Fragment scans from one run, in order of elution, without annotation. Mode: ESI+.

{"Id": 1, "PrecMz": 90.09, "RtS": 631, "mz": [70.0650, 72.0810, 90.0912], "intensity": [10, 100, 48]}

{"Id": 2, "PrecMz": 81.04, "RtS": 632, "mz": [53.9978, 54.0343], "intensity": [30, 100]}

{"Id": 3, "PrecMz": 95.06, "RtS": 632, "mz": [53.9978, 54.0343, 68.0496, 95.0601], "intensity": [100, 66, 16, 81]}

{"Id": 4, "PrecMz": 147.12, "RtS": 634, "mz": [64.9274, 86.0603, 101.0787, 105.9538, 123.9646, 147.1206], "intensity": [100, 50, 5, 5, 89, 13]}

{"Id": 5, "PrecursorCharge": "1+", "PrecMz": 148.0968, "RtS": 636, "mz": [58.0656, 59.0732, 60.0811, 102.0911, 104.0701, 148.0972], "intensity": [28, 7, 8, 24, 4, 100]}

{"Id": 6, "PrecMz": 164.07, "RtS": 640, "mz": [61.0110, 73.0107, 87.0442, 100.0243, 101.0059, 118.0350, 119.0165, 123.0406, 147.0480], "intensity": [69, 12, 23, 54, 7, 37, 31, 5, 100]}

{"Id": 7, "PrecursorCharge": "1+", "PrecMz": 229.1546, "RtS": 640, "mz": [58.0655, 60.0809, 70.0654, 96.0809, 114.0553, 132.0651, 142.0864, 229.1531], "intensity": [9, 4, 83, 7, 4, 4, 27, 100]}

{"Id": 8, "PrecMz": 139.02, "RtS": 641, "mz": [56.9651, 95.0600, 122.0702], "intensity": [100, 13, 12]}

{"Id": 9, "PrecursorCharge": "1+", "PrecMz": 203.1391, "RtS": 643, "mz": [58.0653, 72.0445, 98.0603, 100.0755, 126.0916, 203.1381], "intensity": [6, 10, 5, 100, 13, 41]}

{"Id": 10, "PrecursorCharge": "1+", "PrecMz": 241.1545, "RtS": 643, "mz": [58.0656, 70.0651, 84.0810, 98.0960, 128.1070, 144.1012, 196.0963, 241.1532], "intensity": [30, 6, 12, 2, 3, 2, 5, 100]}

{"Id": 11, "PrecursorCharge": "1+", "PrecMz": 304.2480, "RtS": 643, "mz": [53.0027, 55.0547, 69.0700, 111.1163, 199.1686], "intensity": [6, 12, 77, 100, 10]}

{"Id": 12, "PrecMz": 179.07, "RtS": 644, "mz": [59.0493, 61.0284, 63.0265, 71.0492, 85.0285, 89.0230, 89.0595, 107.0341, 117.0544, 121.0645], "intensity": [10, 28, 21, 5, 42, 22, 15, 6, 100, 31]}

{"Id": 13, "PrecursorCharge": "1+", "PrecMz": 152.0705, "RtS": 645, "mz": [65.0386, 73.0282, 80.0493, 88.0394, 92.0497, 106.0650, 107.0731, 110.0598, 111.0442, 124.0867, 134.0596, 152.0712], "intensity": [11, 5, 21, 11, 11, 2, 22, 52, 10, 2, 6, 100]}

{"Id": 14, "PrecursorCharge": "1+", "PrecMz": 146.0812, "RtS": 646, "mz": [55.0544, 82.0654, 100.0755, 146.0804], "intensity": [4, 70, 100, 48]}

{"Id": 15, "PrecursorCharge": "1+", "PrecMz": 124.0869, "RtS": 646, "mz": [56.0499, 81.0447, 82.0525, 83.0600, 95.0600, 96.0684, 97.0758, 107.0604, 109.0634, 124.0867], "intensity": [20, 5, 2, 56, 4, 7, 12, 2, 5, 100]}

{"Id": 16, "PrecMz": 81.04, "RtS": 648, "mz": [53.9978, 54.0343], "intensity": [35, 100]}

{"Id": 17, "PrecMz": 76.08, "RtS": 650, "mz": [58.0656, 59.0731], "intensity": [100, 57]}

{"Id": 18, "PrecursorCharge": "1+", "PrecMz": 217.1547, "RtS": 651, "mz": [67.0544, 69.0699, 70.0650, 72.0805, 84.0811, 114.0553, 130.0871, 130.1220, 158.0814, 175.1451, 217.1536], "intensity": [3, 5, 13, 3, 73, 6, 9, 3, 6, 5, 100]}

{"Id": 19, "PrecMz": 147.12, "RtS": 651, "mz": [61.0108, 64.9274, 83.0685, 101.0789, 105.9539, 123.9645, 147.1214], "intensity": [12, 100, 10, 10, 5, 93, 4]}

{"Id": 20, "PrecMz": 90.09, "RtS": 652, "mz": [70.0650, 72.0810, 90.0912], "intensity": [10, 100, 50]}

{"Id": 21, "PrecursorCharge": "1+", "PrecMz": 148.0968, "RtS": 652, "mz": [58.0653, 64.9276, 70.0651, 88.0755, 102.0909, 112.0758, 123.9648, 124.9672, 130.0867, 148.0971], "intensity": [11, 16, 100, 74, 6, 18, 9, 9, 10, 56]}

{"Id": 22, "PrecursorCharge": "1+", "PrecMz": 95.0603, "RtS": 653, "mz": [53.9977, 54.0342, 68.0498, 95.0599], "intensity": [100, 57, 26, 85]}

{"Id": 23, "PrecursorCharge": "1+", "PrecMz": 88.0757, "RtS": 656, "mz": [60.0809, 70.0649, 71.0492, 88.0753], "intensity": [4, 63, 4, 100]}

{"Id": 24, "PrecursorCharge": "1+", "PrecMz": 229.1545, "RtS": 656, "mz": [58.0652, 60.0812, 68.0496, 70.0651, 96.0809, 114.0553, 114.0911, 142.0867, 229.1532], "intensity": [8, 4, 3, 60, 7, 4, 3, 25, 100]}

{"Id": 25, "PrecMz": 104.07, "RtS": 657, "mz": [57.0336, 58.0656, 86.0596, 104.0704], "intensity": [10, 100, 10, 19]}

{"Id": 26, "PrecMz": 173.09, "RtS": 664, "mz": [70.0650, 116.0713, 173.0916], "intensity": [100, 10, 24]}

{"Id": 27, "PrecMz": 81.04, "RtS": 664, "mz": [53.9978, 54.0343], "intensity": [38, 100]}

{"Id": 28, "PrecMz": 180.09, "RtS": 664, "mz": [56.9652, 97.9911, 105.0334, 116.0022, 138.0662, 180.0883], "intensity": [100, 10, 8, 14, 10, 54]}

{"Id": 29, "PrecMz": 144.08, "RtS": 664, "mz": [58.0655, 59.0734, 98.0793], "intensity": [100, 29, 10]}

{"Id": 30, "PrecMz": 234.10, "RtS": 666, "mz": [55.0181, 62.9295, 144.9933, 169.8712, 187.8831, 198.0775, 210.8999], "intensity": [4, 47, 5, 6, 100, 17, 52]}

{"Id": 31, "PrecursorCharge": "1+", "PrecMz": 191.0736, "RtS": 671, "mz": [61.0108, 144.1028, 160.1332, 162.1117, 163.1168, 170.0930, 191.0740], "intensity": [30, 6, 6, 100, 8, 5, 71]}

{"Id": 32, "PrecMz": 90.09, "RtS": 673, "mz": [70.0650, 72.0810, 90.0912], "intensity": [13, 100, 49]}

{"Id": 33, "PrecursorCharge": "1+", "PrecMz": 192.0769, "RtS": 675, "mz": [61.0109, 62.0100, 62.0142, 80.0572, 98.0684, 126.0634, 192.0775], "intensity": [53, 6, 17, 4, 3, 3, 100]}

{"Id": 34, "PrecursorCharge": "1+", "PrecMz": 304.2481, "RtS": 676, "mz": [53.0027, 55.0547, 69.0700, 111.1163, 199.1685], "intensity": [7, 13, 76, 100, 14]}

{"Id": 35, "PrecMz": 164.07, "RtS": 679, "mz": [60.0809, 73.0105, 100.0241, 105.0437, 118.0347, 119.0163, 123.0405, 141.0512, 147.0480], "intensity": [5, 9, 100, 5, 68, 53, 14, 13, 21]}

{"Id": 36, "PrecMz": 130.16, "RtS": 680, "mz": [59.0605, 83.0605, 84.0576, 84.0641, 85.0842, 89.0428, 101.0423, 102.0736, 130.1598], "intensity": [5, 27, 18, 100, 16, 4, 12, 5, 10]}

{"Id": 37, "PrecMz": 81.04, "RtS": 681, "mz": [53.9978, 54.0343], "intensity": [31, 100]}

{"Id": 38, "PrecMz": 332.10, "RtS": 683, "mz": [85.0285, 103.0972, 150.1176, 156.0647, 272.0753, 296.0716, 314.0840], "intensity": [4, 4, 4, 8, 15, 7, 100]}

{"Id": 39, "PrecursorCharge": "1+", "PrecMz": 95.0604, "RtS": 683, "mz": [53.9977, 54.0343, 68.0496, 95.0599], "intensity": [100, 55, 18, 78]}

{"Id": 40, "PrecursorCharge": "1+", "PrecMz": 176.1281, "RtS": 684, "mz": [55.0545, 57.0338, 58.0653, 59.0730, 60.0811, 71.0129, 71.0494, 75.0437, 87.0441, 89.0229, 99.0437, 116.1068, 117.0546, 176.1275], "intensity": [6, 8, 5, 1, 20, 5, 4, 2, 1, 1, 5, 17, 15, 100]}

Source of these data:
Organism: Homo sapiens
MS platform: Q Exactive
Method: pHILIC, Q Exactive, positive mode MS/MS
Material: urine
Smoking: NonSmoker
Clinical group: resistant hypertension patients
Extract: chloroform/methanol/water (1:3:1)
Study: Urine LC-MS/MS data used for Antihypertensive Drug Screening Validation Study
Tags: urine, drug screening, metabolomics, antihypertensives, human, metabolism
